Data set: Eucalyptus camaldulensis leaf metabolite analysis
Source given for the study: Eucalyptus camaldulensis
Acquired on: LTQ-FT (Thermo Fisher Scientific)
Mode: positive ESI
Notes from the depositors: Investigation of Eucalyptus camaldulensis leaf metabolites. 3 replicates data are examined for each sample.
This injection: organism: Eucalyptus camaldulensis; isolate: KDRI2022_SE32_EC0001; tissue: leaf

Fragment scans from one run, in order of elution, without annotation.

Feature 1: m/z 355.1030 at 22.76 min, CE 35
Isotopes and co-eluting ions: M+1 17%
205.1586 <23>
217.0845 <45>
235.0587 <220>
259.0791 <124>
289.1196 <423>
301.1455 <102>
319.0893 <321>
337.1273 <999>

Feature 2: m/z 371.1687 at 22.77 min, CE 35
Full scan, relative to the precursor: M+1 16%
203.0480 <999>
311.1344 <22>
353.1541 <54>

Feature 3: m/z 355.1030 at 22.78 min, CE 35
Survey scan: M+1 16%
217.1698 <42>
235.0744 <218>
259.0691 <118>
289.1024 <433>
301.1904 <104>
319.0952 <312>
337.1164 <999>

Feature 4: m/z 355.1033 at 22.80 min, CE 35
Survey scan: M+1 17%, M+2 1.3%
205.0836 <20>
217.0839 <46>
235.0915 <228>
259.0871 <126>
289.1292 <440>
301.0771 <103>
319.1055 <322>
337.1343 <999>

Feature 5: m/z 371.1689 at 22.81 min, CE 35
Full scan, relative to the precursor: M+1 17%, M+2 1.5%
203.0350 <999>
353.1793 <53>

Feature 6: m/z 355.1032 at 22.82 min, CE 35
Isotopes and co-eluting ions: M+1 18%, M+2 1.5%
205.1466 <21>
217.0388 <37>
235.0928 <215>
259.1109 <115>
289.0828 <441>
301.0706 <102>
319.1099 <319>
337.1017 <999>

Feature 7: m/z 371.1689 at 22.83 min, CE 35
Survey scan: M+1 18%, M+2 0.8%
203.0470 <999>
311.1656 <45>
353.1219 <49>

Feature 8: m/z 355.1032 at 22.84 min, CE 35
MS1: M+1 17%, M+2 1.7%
217.1594 <40>
235.1005 <249>
259.0756 <113>
289.1235 <418>
301.1744 <104>
319.1091 <324>
337.2045 <999>

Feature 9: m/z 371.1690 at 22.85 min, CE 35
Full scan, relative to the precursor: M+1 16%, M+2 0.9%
203.0501 <999>
311.2349 <47>
353.1556 <45>
355.0817 <21>

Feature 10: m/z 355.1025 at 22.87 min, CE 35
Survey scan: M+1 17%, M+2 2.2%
205.1360 <21>
217.0569 <41>
235.0948 <215>
259.1044 <127>
289.1022 <430>
301.0897 <107>
319.1035 <320>
337.2223 <999>

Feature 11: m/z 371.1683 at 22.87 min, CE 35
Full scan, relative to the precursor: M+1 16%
203.0356 <999>
311.0928 <36>
353.1825 <45>

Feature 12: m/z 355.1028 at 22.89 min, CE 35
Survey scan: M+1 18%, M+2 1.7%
217.1640 <46>
235.0833 <230>
259.1636 <123>
289.0895 <421>
301.1034 <110>
319.0987 <320>
337.1161 <999>

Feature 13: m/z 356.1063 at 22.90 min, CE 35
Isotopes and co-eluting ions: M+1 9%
217.0791 <52>
218.0999 <32>
235.1413 <262>
236.1302 <175>
259.1495 <132>
260.1476 <107>
289.1488 <431>
290.1406 <400>
301.1361 <99>
302.1478 <104>
319.1303 <285>
320.1306 <331>
337.1551 <983>
338.1386 <999>

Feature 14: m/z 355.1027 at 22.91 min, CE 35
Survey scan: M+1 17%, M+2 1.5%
217.1543 <44>
235.0642 <218>
259.0966 <120>
289.0893 <432>
301.1732 <111>
319.1315 <311>
337.1177 <999>

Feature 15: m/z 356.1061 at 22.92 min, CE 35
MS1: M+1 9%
217.1220 <39>
218.1398 <35>
235.1199 <222>
236.1326 <166>
259.1573 <106>
260.1265 <110>
289.1606 <327>
290.1382 <437>
301.2361 <81>
302.1684 <112>
319.1520 <215>
320.1330 <323>
337.2090 <899>
338.1556 <999>

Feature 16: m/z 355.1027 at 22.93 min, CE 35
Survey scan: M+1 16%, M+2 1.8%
205.0698 <24>
217.0674 <40>
235.0889 <236>
259.1123 <122>
289.1281 <446>
301.1986 <118>
319.0880 <329>
337.1328 <999>

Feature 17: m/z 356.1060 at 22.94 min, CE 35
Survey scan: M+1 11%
217.1346 <44>
235.1400 <230>
236.1345 <105>
259.1382 <114>
260.2388 <67>
289.1512 <373>
290.1488 <246>
301.1666 <83>
302.1476 <69>
319.1571 <265>
320.1389 <204>
337.1625 <999>
338.1360 <584>

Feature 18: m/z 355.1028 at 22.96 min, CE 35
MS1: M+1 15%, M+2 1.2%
205.0780 <21>
217.1655 <45>
235.0482 <219>
259.1637 <122>
289.1766 <439>
301.1205 <103>
319.0854 <306>
337.1213 <999>

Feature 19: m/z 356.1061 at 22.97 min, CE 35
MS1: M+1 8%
217.1071 <22>
218.1183 <31>
235.0950 <120>
236.1215 <170>
259.0831 <49>
260.1769 <108>
289.0966 <143>
290.1087 <421>
301.1907 <31>
302.1212 <108>
319.2213 <106>
320.1306 <316>
337.1622 <293>
338.1423 <999>

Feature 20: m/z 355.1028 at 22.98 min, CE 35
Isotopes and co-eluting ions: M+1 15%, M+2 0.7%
205.1062 <21>
217.0743 <37>
235.0868 <218>
259.0993 <119>
289.1667 <426>
301.1646 <109>
319.1022 <335>
337.1305 <999>

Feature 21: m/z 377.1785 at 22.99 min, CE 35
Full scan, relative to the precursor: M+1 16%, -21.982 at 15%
215.1686 <452>
216.1951 <20>
307.9843 <307>
308.9868 <999>

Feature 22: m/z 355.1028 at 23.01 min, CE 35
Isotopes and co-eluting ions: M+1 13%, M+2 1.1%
217.0646 <42>
235.1259 <225>
259.1724 <125>
289.0693 <456>
301.1011 <101>
319.1265 <327>
337.0735 <999>

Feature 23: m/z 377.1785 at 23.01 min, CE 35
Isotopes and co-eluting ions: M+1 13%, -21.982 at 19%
215.2274 <586>
307.9857 <328>
308.9669 <999>

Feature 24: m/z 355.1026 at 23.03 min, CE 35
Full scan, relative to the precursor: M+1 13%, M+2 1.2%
217.1507 <41>
235.1058 <231>
259.1134 <123>
289.0995 <413>
301.1123 <108>
319.1878 <318>
337.1401 <999>

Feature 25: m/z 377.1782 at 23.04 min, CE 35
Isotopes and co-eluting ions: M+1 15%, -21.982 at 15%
215.2194 <432>
308.0108 <283>
309.0563 <999>

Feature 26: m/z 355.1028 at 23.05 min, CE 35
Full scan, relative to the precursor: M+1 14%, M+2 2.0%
205.1519 <22>
217.0411 <43>
235.1005 <225>
259.1714 <115>
289.1068 <431>
301.1024 <109>
319.1009 <324>
337.1299 <999>

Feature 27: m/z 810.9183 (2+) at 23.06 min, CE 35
666.0536 <223>
679.8146 <500>
680.4788 <447>
722.3492 <136>
723.0632 <120>
736.3535 <999>
737.0053 <727>
787.8441 <141>
788.4910 <171>
793.0945 <136>
1065.4630 <126>
1164.5310 <295>
1165.5483 <158>
1221.5541 <128>

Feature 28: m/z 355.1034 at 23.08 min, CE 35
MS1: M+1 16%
217.1165 <44>
235.1635 <230>
259.0841 <119>
289.0712 <431>
301.1151 <108>
319.1164 <319>
337.1033 <999>

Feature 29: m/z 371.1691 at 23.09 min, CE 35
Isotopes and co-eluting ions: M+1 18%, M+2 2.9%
203.0451 <999>
287.2788 <26>
303.2003 <36>

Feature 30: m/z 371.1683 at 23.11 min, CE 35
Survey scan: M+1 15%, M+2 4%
203.0455 <999>
287.0874 <34>

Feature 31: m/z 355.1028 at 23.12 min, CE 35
203.0595 <48>
217.1192 <49>
235.1105 <229>
259.1196 <122>
289.0633 <437>
301.0834 <105>
319.1061 <316>
337.1416 <999>

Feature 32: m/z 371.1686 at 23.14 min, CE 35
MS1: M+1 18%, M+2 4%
203.0593 <999>

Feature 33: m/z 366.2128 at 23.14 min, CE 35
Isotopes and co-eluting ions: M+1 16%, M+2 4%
153.0974 <598>
169.0486 <318>
189.0219 <252>
201.0688 <999>
204.0720 <70>
305.0571 <188>
312.9715 <177>
319.9954 <214>
321.0677 <567>
329.7984 <63>
330.8685 <557>
348.3254 <167>
349.2643 <81>
356.8105 <89>

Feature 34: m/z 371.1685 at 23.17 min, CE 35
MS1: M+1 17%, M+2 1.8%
203.0428 <999>

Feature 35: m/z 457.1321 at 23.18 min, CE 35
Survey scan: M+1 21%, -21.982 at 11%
143.1700 <136>
185.1460 <42>
259.0923 <29>
277.0986 <34>
278.0988 <52>
287.2089 <226>
305.2493 <79>
337.1841 <128>
371.3253 <23>
376.2856 <29>
413.2567 <80>
427.3741 <30>
439.1339 <999>
447.9492 <39>

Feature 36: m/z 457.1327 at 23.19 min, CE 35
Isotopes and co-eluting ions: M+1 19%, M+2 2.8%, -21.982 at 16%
143.0777 <285>
185.0645 <64>
277.1548 <60>
287.2419 <297>
305.2206 <148>
337.1341 <283>
346.2505 <62>
359.0542 <46>
370.7067 <32>
413.1806 <145>
427.2945 <49>
439.2257 <999>
440.2514 <64>
448.0884 <40>

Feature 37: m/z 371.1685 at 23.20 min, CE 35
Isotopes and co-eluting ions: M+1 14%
203.0620 <999>
271.0890 <58>

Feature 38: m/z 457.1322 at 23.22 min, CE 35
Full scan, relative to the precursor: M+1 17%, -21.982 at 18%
143.0342 <418>
185.0261 <77>
213.2165 <37>
215.2446 <47>
245.1443 <40>
277.7679 <68>
287.2471 <571>
295.0294 <43>
305.0600 <208>
328.1884 <46>
337.0858 <341>
413.0576 <127>
433.2816 <77>
439.1037 <999>

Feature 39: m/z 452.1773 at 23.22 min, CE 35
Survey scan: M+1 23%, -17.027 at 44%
153.1298 <27>
171.0360 <27>
279.0441 <210>
297.0092 <31>
315.0242 <999>
434.1470 <21>
434.7769 <130>

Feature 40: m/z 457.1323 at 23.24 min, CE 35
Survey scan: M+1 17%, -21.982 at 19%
185.1030 <124>
203.0694 <64>
215.0090 <127>
278.2262 <79>
287.1500 <999>
294.8838 <65>
300.1489 <60>
305.1979 <426>
333.1768 <73>
337.1989 <590>
376.2278 <87>
413.2255 <77>
439.2169 <989>
440.2722 <61>

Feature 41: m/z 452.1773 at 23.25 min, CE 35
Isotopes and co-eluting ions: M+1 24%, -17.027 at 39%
153.0491 <31>
171.1009 <28>
279.0916 <232>
297.0455 <22>
315.0328 <999>
434.2213 <21>
434.9018 <128>

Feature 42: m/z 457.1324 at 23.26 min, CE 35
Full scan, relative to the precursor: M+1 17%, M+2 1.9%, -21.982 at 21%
143.1810 <574>
185.0796 <137>
186.0172 <52>
213.1050 <52>
237.0999 <59>
287.2236 <999>
305.2705 <490>
337.1123 <594>
346.2292 <125>
413.3542 <175>
424.1571 <190>
433.1752 <53>
439.1891 <540>
448.2763 <65>

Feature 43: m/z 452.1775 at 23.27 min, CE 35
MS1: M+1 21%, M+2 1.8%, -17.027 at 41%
153.0366 <29>
171.1173 <27>
279.1335 <222>
296.9521 <26>
315.0375 <999>
434.6998 <150>

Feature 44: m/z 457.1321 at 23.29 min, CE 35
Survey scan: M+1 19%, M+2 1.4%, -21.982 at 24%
143.1491 <675>
143.8512 <87>
185.0460 <239>
287.0740 <999>
305.1938 <483>
337.1111 <487>
363.0528 <73>
376.9720 <85>
384.2178 <90>
409.2328 <62>
411.1139 <172>
413.4413 <157>
439.1729 <174>
448.3323 <130>

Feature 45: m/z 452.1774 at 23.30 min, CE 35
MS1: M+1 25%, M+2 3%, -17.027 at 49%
153.1235 <30>
171.0287 <29>
279.1064 <230>
297.0917 <26>
315.0526 <999>
434.8795 <134>

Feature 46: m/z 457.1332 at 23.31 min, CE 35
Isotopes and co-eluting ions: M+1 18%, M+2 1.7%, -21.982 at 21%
143.1362 <619>
185.1759 <210>
215.2518 <49>
287.1491 <999>
295.0182 <55>
303.1363 <93>
305.2346 <355>
337.0351 <586>
338.1014 <52>
346.1932 <73>
410.8451 <62>
413.0282 <46>
433.4618 <81>
439.0335 <251>

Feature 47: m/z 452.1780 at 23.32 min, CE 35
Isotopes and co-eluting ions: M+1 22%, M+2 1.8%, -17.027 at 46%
153.1266 <33>
171.1327 <28>
279.0823 <207>
297.1014 <23>
315.0410 <999>
434.2274 <25>
434.9043 <119>

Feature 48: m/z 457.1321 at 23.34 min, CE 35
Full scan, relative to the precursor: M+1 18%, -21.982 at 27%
143.1678 <489>
184.9048 <129>
287.1799 <999>
294.9989 <95>
303.1247 <93>
305.1516 <740>
337.1047 <936>
411.0017 <200>
413.3341 <254>
424.1822 <87>
433.3261 <314>
439.1414 <167>
440.0827 <92>
448.3764 <147>

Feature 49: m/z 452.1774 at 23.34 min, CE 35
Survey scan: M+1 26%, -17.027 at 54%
153.0950 <33>
171.1066 <31>
279.0722 <217>
297.1096 <27>
315.0372 <999>
434.6922 <145>

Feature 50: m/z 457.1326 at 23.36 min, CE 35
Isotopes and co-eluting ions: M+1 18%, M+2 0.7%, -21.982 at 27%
143.1028 <430>
185.1643 <231>
214.9861 <64>
237.2015 <113>
287.1907 <999>
288.1737 <84>
305.1534 <309>
337.1262 <526>
376.8261 <58>
410.9921 <248>
413.3940 <144>
433.0830 <202>
439.2338 <196>
448.0976 <125>

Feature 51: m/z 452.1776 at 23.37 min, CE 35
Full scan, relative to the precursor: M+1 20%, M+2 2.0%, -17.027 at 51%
153.0124 <31>
170.9974 <27>
279.0914 <227>
315.0404 <999>
434.6766 <147>

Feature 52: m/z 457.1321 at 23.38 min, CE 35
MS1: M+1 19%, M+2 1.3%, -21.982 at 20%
143.1180 <572>
185.1159 <154>
215.1730 <70>
287.0936 <999>
305.2560 <471>
327.3280 <72>
337.1172 <752>
345.9580 <83>
378.2204 <66>
411.2529 <396>
413.1757 <167>
433.3345 <171>
439.1685 <187>
447.9975 <120>

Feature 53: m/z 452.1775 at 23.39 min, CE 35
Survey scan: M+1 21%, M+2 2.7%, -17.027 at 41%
153.0301 <29>
171.0705 <28>
279.0700 <230>
297.1822 <20>
315.0219 <999>
434.7450 <141>

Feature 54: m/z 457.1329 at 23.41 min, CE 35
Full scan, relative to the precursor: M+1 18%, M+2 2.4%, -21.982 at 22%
143.1355 <682>
185.1101 <229>
201.0577 <94>
287.2712 <999>
303.1755 <81>
305.1820 <579>
337.2105 <904>
338.1380 <81>
376.2328 <110>
393.0858 <172>
411.1184 <646>
413.3225 <362>
439.1711 <192>
448.0916 <72>

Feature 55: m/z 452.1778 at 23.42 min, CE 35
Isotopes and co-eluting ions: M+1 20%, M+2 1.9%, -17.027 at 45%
153.1341 <30>
171.0632 <28>
279.0997 <226>
297.1122 <23>
315.0452 <999>
434.6700 <146>

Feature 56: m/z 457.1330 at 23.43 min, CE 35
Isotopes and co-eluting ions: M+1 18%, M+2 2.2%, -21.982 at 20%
143.0904 <842>
185.1736 <282>
237.2039 <161>
287.0700 <790>
295.1901 <114>
305.1085 <631>
337.1247 <729>
346.2106 <116>
353.3564 <88>
393.1345 <106>
411.0285 <999>
413.2042 <314>
439.1130 <257>
448.1187 <216>

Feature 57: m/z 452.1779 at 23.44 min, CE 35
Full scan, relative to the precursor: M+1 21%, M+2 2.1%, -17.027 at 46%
153.0457 <28>
171.0241 <29>
279.0940 <226>
297.1063 <22>
315.0560 <999>
434.2446 <32>
434.8734 <109>

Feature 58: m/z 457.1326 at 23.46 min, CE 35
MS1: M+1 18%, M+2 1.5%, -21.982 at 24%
185.0179 <103>
287.2304 <827>
295.0114 <97>
305.1038 <435>
337.1325 <580>
338.1704 <135>
376.2093 <111>
393.0970 <165>
411.1239 <999>
413.1618 <284>
424.0676 <94>
428.2111 <109>
439.1441 <618>
447.7468 <94>

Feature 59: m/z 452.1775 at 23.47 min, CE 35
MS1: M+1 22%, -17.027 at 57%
153.1506 <32>
171.0321 <27>
279.1021 <232>
315.1063 <999>
434.6797 <153>

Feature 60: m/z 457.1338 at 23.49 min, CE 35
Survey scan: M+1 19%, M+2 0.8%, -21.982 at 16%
143.0613 <587>
277.0420 <195>
287.2439 <999>
295.1627 <224>
305.1201 <356>
337.1673 <431>
376.3514 <82>
382.7508 <77>
393.2433 <125>
411.0547 <950>
413.2187 <549>
439.1566 <564>
440.2586 <83>
447.7815 <250>

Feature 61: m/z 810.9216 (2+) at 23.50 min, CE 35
665.8530 <98>
666.5210 <65>
680.0446 <555>
722.6743 <141>
736.5732 <999>
737.4158 <111>
788.1262 <189>
793.3621 <61>
1065.4611 <81>
1066.4858 <46>
1164.4888 <181>
1165.5798 <91>
1221.5454 <71>
1222.5437 <52>

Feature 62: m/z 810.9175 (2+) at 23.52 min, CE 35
666.0601 <175>
680.0683 <556>
722.6339 <141>
727.6214 <55>
736.5936 <999>
737.4453 <90>
788.0849 <180>
793.1347 <107>
801.7185 <49>
1065.4722 <87>
1164.5122 <180>
1165.5139 <111>
1221.5033 <73>
1222.5532 <55>

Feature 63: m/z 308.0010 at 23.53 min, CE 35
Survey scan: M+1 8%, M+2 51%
174.9163 <81>
180.0571 <29>
202.0109 <267>
208.0702 <76>
209.1696 <97>
216.0770 <22>
223.0416 <24>
238.0011 <30>
244.0585 <855>
245.1112 <125>
265.9814 <526>
280.0018 <999>

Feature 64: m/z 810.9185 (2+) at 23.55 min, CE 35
665.8512 <92>
666.5279 <71>
680.0538 <516>
680.9776 <49>
722.6268 <151>
736.5983 <999>
737.4277 <70>
788.1293 <194>
793.2131 <76>
994.4280 <41>
1065.5424 <71>
1164.5471 <176>
1165.5696 <91>
1221.5677 <80>

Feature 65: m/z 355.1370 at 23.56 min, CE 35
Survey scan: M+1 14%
162.9593 <226>
185.0290 <95>
193.1498 <999>
194.0867 <34>
235.0907 <354>
259.1104 <69>
265.0314 <50>
274.1799 <69>
289.0458 <160>
301.0413 <31>
319.0060 <106>
327.1768 <375>
328.0870 <60>
337.2307 <457>

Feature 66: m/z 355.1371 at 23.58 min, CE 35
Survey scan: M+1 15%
145.0043 <22>
163.1124 <234>
185.1156 <112>
193.1462 <999>
235.1583 <394>
265.3114 <46>
274.1021 <66>
289.0135 <125>
295.1644 <26>
301.0896 <29>
319.1508 <95>
327.2599 <320>
337.1606 <283>

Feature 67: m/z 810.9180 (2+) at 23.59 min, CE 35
665.8828 <85>
666.5207 <69>
680.0445 <510>
722.6445 <125>
727.7524 <52>
736.5948 <999>
737.4412 <85>
788.0914 <172>
793.5597 <77>
1065.4708 <70>
1164.4924 <168>
1165.5625 <88>
1221.5225 <80>
1222.5822 <53>

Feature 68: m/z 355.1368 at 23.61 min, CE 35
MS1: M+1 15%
163.1115 <330>
185.0992 <113>
193.1611 <999>
235.1017 <375>
259.1030 <29>
265.1653 <67>
274.0519 <112>
289.0750 <100>
295.1232 <25>
301.1965 <30>
319.1653 <72>
327.1455 <342>
337.1713 <208>

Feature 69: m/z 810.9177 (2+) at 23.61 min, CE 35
665.8666 <78>
666.5538 <62>
680.0353 <546>
722.5831 <148>
727.7720 <50>
736.5860 <999>
737.3977 <107>
787.8231 <93>
788.5009 <114>
793.1700 <89>
1065.4612 <66>
1164.5081 <170>
1165.5049 <98>
1221.5458 <85>

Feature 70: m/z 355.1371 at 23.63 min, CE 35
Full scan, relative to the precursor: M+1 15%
163.0674 <536>
185.0671 <124>
193.1563 <999>
194.1511 <30>
235.0428 <444>
265.1984 <72>
271.0779 <23>
273.0621 <31>
274.0748 <107>
289.1292 <90>
301.2983 <44>
319.2084 <50>
327.2694 <281>
337.0962 <296>

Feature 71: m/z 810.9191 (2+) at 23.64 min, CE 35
666.0581 <140>
680.0859 <527>
722.3902 <81>
723.0359 <75>
727.6909 <49>
736.5715 <999>
737.4533 <64>
788.1404 <177>
793.0977 <77>
994.4744 <39>
1065.5168 <63>
1164.5393 <172>
1165.5730 <96>
1221.5388 <77>

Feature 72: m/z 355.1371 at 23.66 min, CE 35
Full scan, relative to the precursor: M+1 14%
145.0523 <26>
163.0632 <639>
185.0820 <72>
193.0821 <999>
202.9068 <26>
235.0875 <415>
259.0517 <30>
265.1856 <38>
274.1097 <126>
289.0006 <91>
319.2094 <61>
327.1871 <311>
328.2886 <32>
337.1749 <250>

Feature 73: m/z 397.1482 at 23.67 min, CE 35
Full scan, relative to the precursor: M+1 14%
185.1066 <250>
205.1987 <22>
221.1543 <27>
234.1103 <61>
235.0916 <999>
277.1074 <30>
316.0147 <21>
361.1189 <38>
365.2546 <47>
366.2726 <300>
367.2547 <519>
379.0900 <32>
382.0727 <31>
388.0428 <29>

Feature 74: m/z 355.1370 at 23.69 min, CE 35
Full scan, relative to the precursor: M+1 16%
163.0854 <911>
185.1103 <92>
193.1366 <999>
203.0289 <35>
235.1842 <383>
259.1719 <57>
265.1243 <59>
274.0686 <219>
289.1847 <105>
301.0070 <73>
319.2052 <83>
327.2280 <425>
337.1327 <370>
346.4036 <40>

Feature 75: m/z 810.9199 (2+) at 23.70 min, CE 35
665.8400 <70>
666.5236 <70>
680.0861 <543>
681.0113 <58>
722.3818 <80>
723.0561 <66>
736.5546 <999>
737.4158 <125>
788.1451 <182>
793.1345 <86>
1065.4443 <67>
1164.5293 <171>
1165.5593 <84>
1221.5803 <77>

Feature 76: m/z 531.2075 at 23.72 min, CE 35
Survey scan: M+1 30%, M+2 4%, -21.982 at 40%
203.1497 <214>
273.0217 <45>
275.0703 <49>
347.2322 <152>
351.1612 <999>
352.2190 <60>
355.2120 <151>
365.0556 <60>
369.3111 <174>
411.0006 <101>
445.0617 <253>
471.1517 <477>
513.2376 <703>
514.1587 <105>

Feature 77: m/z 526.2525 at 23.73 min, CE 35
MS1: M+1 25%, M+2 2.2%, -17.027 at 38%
311.1455 <266>
319.2024 <592>
355.1056 <304>
359.0648 <919>
364.2449 <717>
365.1779 <253>
394.4211 <250>
442.3242 <924>
480.2187 <273>
489.5020 <244>
490.7094 <899>
508.4473 <999>
509.3227 <404>
517.2285 <706>

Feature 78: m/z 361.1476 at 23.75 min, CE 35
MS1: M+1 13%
181.0862 <43>
185.0947 <86>
199.1394 <161>
203.0612 <155>
299.1814 <520>
315.1767 <999>
343.2384 <137>

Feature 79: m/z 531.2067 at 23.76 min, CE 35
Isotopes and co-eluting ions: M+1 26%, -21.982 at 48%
203.1578 <125>
245.1070 <36>
274.9335 <63>
309.0940 <38>
347.0844 <77>
351.2030 <488>
355.1702 <37>
369.1922 <241>
411.2411 <137>
445.2801 <133>
471.2495 <999>
472.3541 <80>
513.1557 <427>
514.3743 <95>

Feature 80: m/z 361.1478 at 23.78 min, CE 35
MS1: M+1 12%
181.1755 <45>
185.0343 <84>
199.0732 <164>
203.1290 <172>
299.1476 <507>
315.1875 <999>
343.2443 <129>

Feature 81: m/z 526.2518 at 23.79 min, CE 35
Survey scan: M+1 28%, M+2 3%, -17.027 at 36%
319.1727 <278>
320.1594 <255>
359.1108 <482>
364.1832 <358>
365.0283 <142>
367.7421 <150>
421.2921 <275>
482.2695 <450>
490.2603 <231>
496.3610 <224>
508.1762 <999>
509.2496 <306>
511.1006 <130>
516.8455 <138>

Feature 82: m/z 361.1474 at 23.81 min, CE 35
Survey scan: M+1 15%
181.1632 <49>
185.1199 <73>
199.1912 <156>
203.0724 <148>
299.1704 <526>
315.1481 <999>
343.2406 <118>

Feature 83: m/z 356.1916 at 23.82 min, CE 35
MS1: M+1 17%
131.1450 <344>
177.0522 <999>
337.8054 <77>
338.7272 <817>

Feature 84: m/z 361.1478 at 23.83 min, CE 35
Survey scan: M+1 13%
181.2166 <48>
185.0401 <83>
199.1848 <165>
203.0873 <170>
299.1802 <538>
315.2043 <999>
343.1471 <144>

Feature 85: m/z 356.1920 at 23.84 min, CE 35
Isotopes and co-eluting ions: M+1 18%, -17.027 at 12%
131.0874 <290>
176.9352 <999>
338.0791 <100>
338.7636 <694>

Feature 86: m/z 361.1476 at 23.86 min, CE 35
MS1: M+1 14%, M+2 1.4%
181.1362 <51>
185.1032 <78>
199.0951 <141>
203.1497 <168>
299.1668 <551>
315.1462 <999>
343.2246 <126>

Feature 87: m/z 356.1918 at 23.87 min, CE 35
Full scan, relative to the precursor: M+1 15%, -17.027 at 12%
131.1253 <359>
177.0957 <999>
337.2028 <25>
337.8142 <41>
338.6875 <871>

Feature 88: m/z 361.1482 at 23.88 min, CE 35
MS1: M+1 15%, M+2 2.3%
181.0851 <40>
185.0339 <83>
199.1935 <157>
203.0729 <166>
299.1581 <511>
315.1715 <999>
343.2294 <137>

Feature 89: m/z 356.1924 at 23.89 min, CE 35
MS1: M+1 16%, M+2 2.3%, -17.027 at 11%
131.1028 <298>
176.9487 <999>
337.9758 <121>
338.7328 <700>

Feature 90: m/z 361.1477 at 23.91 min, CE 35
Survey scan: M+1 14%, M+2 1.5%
181.1686 <46>
185.0549 <77>
199.0981 <159>
203.0553 <165>
299.1339 <517>
315.1876 <999>
343.2302 <136>

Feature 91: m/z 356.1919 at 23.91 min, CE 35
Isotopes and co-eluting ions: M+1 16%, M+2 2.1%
131.1033 <297>
176.9517 <999>
338.1006 <160>
338.7860 <653>
